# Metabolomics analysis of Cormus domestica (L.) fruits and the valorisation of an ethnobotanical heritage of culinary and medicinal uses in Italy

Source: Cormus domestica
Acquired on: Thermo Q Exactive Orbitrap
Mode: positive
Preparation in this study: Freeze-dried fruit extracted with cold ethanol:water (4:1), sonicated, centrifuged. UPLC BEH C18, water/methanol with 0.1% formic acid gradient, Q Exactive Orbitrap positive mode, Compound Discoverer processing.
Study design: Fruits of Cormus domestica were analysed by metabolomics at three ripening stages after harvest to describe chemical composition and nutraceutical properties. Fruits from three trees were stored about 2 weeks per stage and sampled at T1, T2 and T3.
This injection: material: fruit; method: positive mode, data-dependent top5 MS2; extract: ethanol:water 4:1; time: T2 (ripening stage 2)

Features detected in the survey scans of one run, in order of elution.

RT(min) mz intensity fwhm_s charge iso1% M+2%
6.05 340.259 4.1e6 3 2 39 -
6.05 340.197 1.9e6 4 - - -
6.05 351.250 1.8e6 3 2 49 -
6.05 143.107 1.5e6 4 - - -
6.05 267.120 1.4e6 6 - - -
6.05 345.188 7.2e5 9 - - -
6.06 427.789 1.9e6 3 2 42 -
6.06 810.606 1.3e6 3 - - -
6.06 832.588 1.2e6 3 - - -
6.07 227.128 3.1e6 5 - - -
6.07 355.173 2.9e6 4 - - -
6.07 429.173 1.9e6 4 - - -
6.07 353.193 1.4e6 4 - - -
6.07 348.256 6.9e5 3 - - -
6.09 639.356 5.6e6 4 - - -
6.09 153.127 4.9e6 5 1 11 -
6.09 171.138 4.5e6 4 - - -
6.09 393.143 4.5e6 4 - - -
6.09 127.112 3.0e6 4 - - -
6.09 311.146 2.9e6 4 - - -
6.09 347.147 2.9e6 4 - - -
6.09 397.219 2.4e6 4 - - -
6.09 417.110 1.6e6 4 - - -
6.09 354.249 1.4e6 3 - - -
6.09 409.115 1.4e6 4 - - -
6.09 177.164 1.3e6 3 - - -
6.09 377.166 1.2e6 4 - - -
6.09 213.185 1.1e6 3 - - -
6.09 343.173 1.1e6 6 - - -
6.09 375.238 1.0e6 3 - - -
6.09 334.222 8.8e5 4 - - -
6.09 231.159 8.2e5 3 - - -
6.09 399.161 7.9e5 4 - - -
6.09 419.107 7.8e5 4 - - -
6.09 332.065 7.7e5 6 - - -
6.09 189.148 7.4e5 3 - - -
6.09 195.174 7.3e5 3 - - -
6.10 181.122 6.9e6 4 - - -
6.10 329.157 6.3e6 4 1 13 15
6.10 260.186 4.3e6 4 1 14 -
6.10 115.075 3.0e6 6 - - -
6.10 177.088 2.4e6 5 - - -
6.10 97.065 2.0e6 5 - - -
6.10 482.259 1.9e6 3 - - -
6.10 553.262 9.2e5 3 - - -
6.10 233.115 8.4e5 6 - - -
6.10 352.233 7.0e5 5 - - -
6.10 306.191 6.4e5 5 - - -
6.10 455.225 6.1e5 19 - - -
6.11 487.194 3.6e6 3 1 32 -
6.11 381.188 1.7e6 9 1 25 -
6.11 403.194 1.4e6 14 - - -
6.11 443.225 1.2e6 6 - - -
6.11 295.102 1.1e6 3 - - -
6.11 197.117 7.7e5 8 - - -
6.11 218.211 6.4e5 3 - - -
6.13 399.199 3.7e6 5 1 17 -
6.13 401.214 3.3e6 6 1 19 -
6.13 115.039 2.4e6 51 - - -
6.13 481.159 2.0e6 3 - - -
6.13 435.163 8.3e5 3 - - -
6.13 505.126 5.9e5 3 - - -
6.14 253.104 6.0e6 4 1 12 -
6.14 276.181 2.2e6 4 - - -
6.14 248.149 1.8e6 4 - - -
6.15 357.188 4.3e6 6 1 17 -
6.15 137.132 1.6e6 5 - - -
6.15 529.390 1.6e6 3 - - -
6.15 518.399 1.1e6 3 2 63 -
6.15 385.183 8.8e5 19 - - -
6.15 452.851 7.3e5 3 - - -
6.17 325.162 2.2e6 10 1 19 -
6.17 311.183 8.6e5 8 - - -
6.17 257.172 7.5e5 7 - - -
6.17 453.209 7.2e5 6 - - -
6.20 403.230 5.8e6 4 1 21 -
6.20 129.091 2.7e6 4 - - -
6.20 381.248 2.4e6 4 - - -
6.20 397.219 1.9e6 4 - - -
6.20 387.199 1.3e6 5 - - -
6.20 201.185 1.3e6 3 - - -
6.20 297.167 9.3e5 11 - - -
6.20 219.195 9.0e5 3 - - -
6.20 213.185 8.5e5 4 - - -
6.20 329.193 7.8e5 5 - - -
6.21 195.138 5.6e6 5 1 12 -
6.21 213.148 3.3e6 5 1 14 -
6.21 258.206 3.2e6 4 1 17 -
6.21 253.141 2.9e6 9 1 14 -
6.21 493.134 2.8e6 4 1 27 -
6.21 230.175 2.5e6 4 - - -
6.21 267.120 2.5e6 7 - - -
6.21 251.125 2.3e6 10 1 13 -
6.21 143.034 1.7e6 13 - - -
6.21 515.116 1.3e6 3 - - -
6.21 393.188 1.3e6 4 - - -
6.21 140.068 1.3e6 20 - - -
6.22 257.136 5.2e6 4 - - -
6.22 311.146 5.1e6 5 1 13 -
6.22 323.146 2.5e6 5 - - -
6.22 279.157 1.5e6 10 - - -
6.22 235.154 1.3e6 3 - - -
6.22 334.222 1.2e6 5 - - -
6.22 117.091 1.1e6 5 - - -
6.22 145.086 9.4e5 6 - - -
6.22 252.180 9.4e5 3 - - -
6.22 280.212 8.2e5 3 - - -
6.22 373.183 6.9e5 4 - - -
6.22 318.191 6.6e5 4 - - -
6.24 211.094 7.4e6 5 1 9 -
6.24 265.023 2.7e6 13 - - -
6.24 191.143 2.5e6 12 1 14 -
6.24 217.143 2.1e6 5 - - -
6.24 283.188 1.3e6 14 - - -
6.24 203.128 1.1e6 5 - - -
6.24 269.136 8.9e5 6 - - -
6.24 171.102 6.6e5 21 - - -
6.25 441.343 4.0e6 3 - - -
6.25 401.214 3.9e6 6 1 18 -
6.25 287.146 2.0e6 4 - - -
6.25 229.141 1.8e6 5 - - -
6.25 162.991 1.4e6 15 - - -
6.25 211.130 1.4e6 4 - - -
6.25 207.159 9.6e5 4 - - -
6.26 173.985 3.2e6 188 - - -
6.26 249.110 2.6e6 4 - - -
6.26 227.128 1.8e6 8 - - -
6.26 337.162 1.5e6 4 - - -
6.26 163.039 7.2e5 5 - - -
6.28 135.117 4.2e6 4 - - -
6.28 407.792 3.8e6 2 2 50 -
6.28 350.217 3.5e6 3 1 15 -
6.28 487.215 3.4e6 3 - - -
6.28 417.173 2.3e6 4 - - -
6.28 417.143 1.3e6 3 - - -
6.28 333.191 1.2e6 4 - - -
6.28 378.249 9.5e5 3 - - -
6.28 395.204 8.8e5 5 - - -
6.29 396.801 6.3e6 3 2 48 -
6.29 306.243 3.8e6 3 - - -
6.29 171.138 2.4e6 4 - - -
6.29 217.180 1.4e6 5 - - -
6.29 211.132 1.2e6 6 - - -
6.29 377.180 7.4e5 3 - - -
6.30 724.569 3.3e6 6 - - -
6.30 379.232 1.6e6 8 1 20 -
6.30 211.169 1.1e6 3 - - -
6.30 350.269 9.0e5 4 - - -
6.30 241.105 8.4e5 5 - - -
6.32 368.219 4.9e6 4 2 38 -
6.32 372.214 4.6e6 4 2 50 -
6.32 373.214 3.2e6 4 2 40 -
6.32 77.941 3.1e6 4 - - -
6.32 717.467 3.1e6 4 1 42 -
6.32 75.499 2.9e6 3 - - -
6.32 114.091 2.6e6 3 - - -
6.32 85.064 2.2e6 5 - - -
6.32 366.715 1.9e6 4 - - -
6.32 369.216 1.9e6 4 - - -
6.32 382.728 1.7e6 3 - - -
6.32 396.235 1.7e6 6 2 54 -
6.32 75.612 1.3e6 3 - - -
6.32 78.054 1.3e6 5 - - -
6.32 769.481 1.1e6 4 - - -
6.32 78.053 1.0e6 5 - - -
6.32 75.610 9.6e5 3 - - -
6.33 696.538 5.0e6 4 1 39 9
6.33 235.094 4.4e6 4 - - -
6.33 370.717 2.4e6 4 - - -
6.33 393.226 1.9e6 5 2 44 -
6.33 375.241 9.0e5 3 - - -
6.33 306.136 6.7e5 3 - - -
6.33 361.229 6.5e5 3 - - -
6.34 325.227 4.7e6 4 - - -
6.34 213.112 3.5e6 4 - - -
6.34 167.104 3.1e6 4 - - -
6.34 159.117 3.0e6 7 1 17 -
6.34 177.127 2.7e6 7 - - -
6.34 217.120 1.9e6 6 - - -
6.34 230.139 1.9e6 4 - - -
6.34 725.572 1.7e6 5 - - -
6.34 332.258 1.4e6 4 - - -
6.34 225.148 7.4e5 5 - - -
6.37 401.180 9.8e5 3 - - -
6.37 419.191 9.5e5 3 - - -
6.37 306.191 6.5e5 5 - - -
6.38 295.152 6.3e6 4 1 14 -
6.38 441.173 5.1e6 4 1 23 -
6.38 436.218 3.3e6 3 - - -
6.38 281.172 2.5e6 3 - - -
6.38 233.115 1.4e6 3 - - -
6.38 383.169 1.1e6 4 - - -
6.38 318.227 8.4e5 6 - - -
6.38 192.175 6.7e5 6 - - -
6.40 325.162 1.4e6 15 - - -
6.40 337.162 1.3e6 7 - - -
6.40 211.133 1.1e6 4 - - -
6.40 235.169 6.8e5 8 - - -
6.41 209.078 2.0e6 7 - - -
6.41 244.227 8.9e5 10 - - -
6.41 203.049 8.3e5 7 - - -
6.42 209.114 3.6e6 4 1 10 -
6.42 281.136 2.2e6 4 - - -
6.42 213.146 1.9e6 4 - - -
6.42 115.039 1.9e6 22 - - -
6.42 140.068 1.2e6 13 - - -
6.42 397.183 1.2e6 14 - - -
6.44 111.044 3.3e6 164 - - -
6.44 143.034 1.7e6 17 - - -
6.44 487.215 1.5e6 7 1 23 -
6.44 155.143 1.2e6 4 - - -
6.44 433.204 1.1e6 3 - - -
6.44 207.099 9.0e5 15 - - -
6.44 181.029 8.4e5 310 - - -
6.45 369.188 1.8e6 14 1 18 -
6.45 293.172 1.7e6 8 1 14 -
6.45 162.991 1.3e6 4 - - -
6.45 329.243 1.1e6 3 - - -
6.45 479.118 1.1e6 3 - - -
6.45 329.193 9.4e5 7 - - -
6.45 167.107 9.3e5 77 - - -
6.46 293.136 3.0e6 7 1 15 -
6.46 323.146 2.9e6 5 - - -
6.46 339.141 2.5e6 6 1 15 -
6.46 249.146 1.4e6 4 - - -
6.46 283.154 1.1e6 5 - - -
6.46 209.153 1.0e6 4 - - -
6.46 346.263 9.5e5 3 - - -
6.46 331.173 9.1e5 5 - - -
6.46 334.186 8.2e5 6 - - -
6.46 171.102 8.0e5 10 - - -
6.46 318.191 7.4e5 5 - - -
6.48 518.891 7.2e6 3 2 61 -
6.48 529.882 7.0e6 3 2 65 -
6.48 215.164 3.5e6 3 - - -
6.48 540.873 3.2e6 3 2 65 -
6.48 211.094 2.6e6 5 - - -
6.48 453.173 1.8e6 3 - - -
6.48 394.243 1.1e6 3 - - -
6.48 179.143 1.1e6 3 - - -
6.48 163.112 9.4e5 4 - - -
6.48 203.128 8.6e5 5 - - -
6.48 287.102 8.5e5 4 - - -
6.48 189.112 7.1e5 5 - - -
6.49 453.343 6.1e6 3 2 55 -
6.49 464.334 4.9e6 3 2 58 -
6.49 227.128 4.6e6 6 1 15 -
6.49 249.110 2.8e6 6 1 13 -
6.49 441.173 2.5e6 3 - - -
6.49 417.173 2.5e6 4 - - -
6.49 385.183 1.3e6 14 - - -
6.49 239.162 1.1e6 11 - - -
6.49 387.199 1.1e6 8 - - -
6.49 197.115 7.6e5 7 - - -
6.49 165.088 7.3e5 4 - - -
6.49 291.157 6.6e5 10 - - -
6.51 153.127 5.4e6 5 1 9 -
6.51 283.188 1.4e6 5 - - -
6.51 297.167 1.1e6 8 - - -
6.51 353.193 1.0e6 6 - - -
6.51 367.173 8.6e5 14 - - -
6.51 517.225 7.7e5 3 - - -
6.51 365.157 7.6e5 15 - - -
6.52 327.141 1.9e6 5 - - -
6.52 249.045 8.2e5 15 - - -
6.53 129.052 3.9e6 15 1 9 -
6.53 403.230 1.8e6 4 - - -
6.53 417.118 9.8e5 3 - - -
6.53 351.178 7.5e5 15 - - -
6.55 125.986 2.5e6 51 - - -
6.55 241.203 1.5e6 4 - - -
6.55 313.162 8.4e5 9 - - -
6.55 127.075 6.9e5 105 - - -
6.56 401.214 2.4e6 4 - - -
6.56 159.080 2.3e6 3 - - -
6.56 346.222 1.2e6 3 - - -
6.56 457.241 8.0e5 10 - - -
6.56 199.169 7.9e5 7 - - -
6.56 330.227 7.2e5 6 - - -
6.56 443.225 6.2e5 13 - - -
6.57 323.146 6.7e6 3 1 17 -
6.57 295.152 4.0e6 4 - - -
6.57 307.151 2.2e6 5 1 14 -
6.57 355.172 1.7e6 4 - - -
6.57 381.188 1.4e6 10 - - -
6.57 90.977 1.4e6 16 - - -
6.57 318.191 1.4e6 3 - - -
6.57 267.159 1.1e6 5 - - -
6.57 302.196 1.0e6 6 - - -
6.57 207.138 7.9e5 4 - - -
6.59 259.053 4.3e6 4 - - -
6.59 576.409 3.1e6 3 - - -
6.59 213.146 2.8e6 3 - - -
6.59 247.139 2.6e6 4 - - -
6.59 215.113 2.0e6 4 - - -
6.59 293.269 1.7e6 3 - - -
6.59 249.063 1.7e6 4 - - -
6.59 278.081 1.5e6 4 - - -
6.59 246.066 8.6e5 3 - - -
6.59 251.058 7.0e5 2 - - -
6.60 254.057 3.3e6 4 - - -
6.60 249.101 3.2e6 3 - - -
6.60 147.138 2.1e6 3 - - -
6.60 317.113 1.8e6 4 - - -
6.60 256.055 1.0e6 3 - - -
6.60 70.073 1.0e6 3 - - -
6.60 144.138 9.6e5 6 - - -
6.60 360.289 7.8e5 6 - - -
6.60 225.109 6.9e5 6 - - -
6.61 424.762 6.7e6 4 2 48 -
6.61 423.257 3.0e6 4 - - -
6.61 88.064 2.2e6 3 - - -
6.61 88.065 2.2e6 3 - - -
6.61 811.570 2.2e6 3 2 96 -
6.61 449.768 2.1e6 4 2 52 -
6.61 427.258 2.0e6 3 - - -
6.61 90.619 1.3e6 4 - - -
6.61 90.617 1.2e6 4 - - -
6.61 88.177 1.1e6 3 - - -
6.61 426.772 9.7e5 4 - - -
6.61 88.175 9.1e5 3 - - -
6.63 153.127 7.1e6 4 1 13 -
6.63 428.757 6.5e6 4 2 70 -
6.63 441.173 5.8e6 4 1 26 -
6.63 429.756 5.7e6 3 2 34 -
6.63 436.217 4.5e6 4 1 21 -
6.63 809.622 3.5e6 3 1 45 -
6.63 90.506 2.9e6 5 - - -
6.63 99.199 2.9e6 3 - - -
6.63 90.508 2.8e6 5 - - -
6.63 425.759 2.6e6 3 2 49 -
6.63 397.331 2.5e6 3 - - -
6.63 419.330 2.4e6 4 2 34 -
6.63 830.551 1.9e6 4 1 61 -
6.63 439.269 1.4e6 3 - - -
6.63 430.322 1.3e6 5 2 61 -
6.63 431.783 1.2e6 3 - - -
6.63 99.324 1.1e6 3 - - -
6.64 575.433 3.3e6 3 2 81 -
6.64 353.145 2.2e6 4 1 23 -
6.64 837.653 1.8e6 5 1 52 -
6.64 453.279 1.4e6 4 - - -
6.64 141.127 1.3e6 4 - - -
6.64 383.957 1.2e6 3 3 80 -
6.64 201.148 9.4e5 6 - - -
6.65 209.153 4.4e6 3 1 12 -
6.65 509.885 3.7e6 3 2 47 -
6.65 299.110 2.4e6 4 - - -
6.65 231.135 2.3e6 3 - - -
6.65 403.230 2.0e6 4 - - -
6.65 191.143 1.6e6 4 - - -
6.65 381.249 1.5e6 3 - - -
6.65 277.128 7.5e5 3 - - -
6.65 201.185 6.1e5 11 - - -
6.67 520.876 2.1e6 4 2 65 -
6.67 237.185 1.2e6 4 - - -
6.67 165.091 7.9e5 6 - - -
6.68 253.141 3.3e6 4 1 12 -
6.68 211.130 3.2e6 3 - - -
6.68 295.188 2.7e6 3 - - -
6.68 355.172 2.1e6 4 - - -
6.68 269.136 1.7e6 5 - - -
6.68 167.143 1.4e6 4 - - -
6.68 197.114 1.2e6 7 - - -
6.68 211.094 1.2e6 7 - - -
6.69 185.153 1.4e6 4 - - -
6.69 263.125 9.5e5 6 - - -
6.69 327.178 9.4e5 11 - - -
6.69 321.167 9.2e5 10 - - -
6.71 445.240 1.1e6 7 - - -
6.72 293.136 2.9e6 7 1 15 -
6.72 117.091 1.4e6 28 - - -
6.72 293.172 1.0e6 9 - - -
6.72 367.173 1.0e6 11 - - -
6.72 241.177 7.3e5 3 - - -
6.72 316.212 7.0e5 5 - - -
6.73 373.147 4.7e6 3 1 15 -
6.73 323.146 3.3e6 7 1 17 -
6.73 368.191 3.1e6 3 - - -
6.73 331.209 2.3e6 8 1 16 -
6.73 231.050 1.6e6 3 - - -
6.73 339.141 1.5e6 4 - - -
6.73 325.162 1.3e6 8 - - -
6.73 397.183 1.0e6 9 - - -
6.73 346.222 7.6e5 4 - - -
6.73 309.227 7.5e5 9 - - -
6.75 327.141 5.4e6 6 1 15 -
6.75 115.039 1.6e6 62 - - -
6.75 350.217 8.7e5 5 - - -
6.75 343.115 7.0e5 5 - - -
6.76 279.157 2.1e6 5 - - -
6.76 162.991 1.3e6 11 - - -
6.76 351.178 9.6e5 11 - - -
6.76 365.193 7.9e5 11 - - -
6.76 397.162 6.8e5 5 - - -
6.76 217.180 6.0e5 6 - - -
6.78 126.981 2.0e6 128 - - -
6.78 653.957 1.2e6 3 2 83 -
6.78 631.975 1.2e6 3 2 85 -
6.78 642.966 1.0e6 4 2 81 -
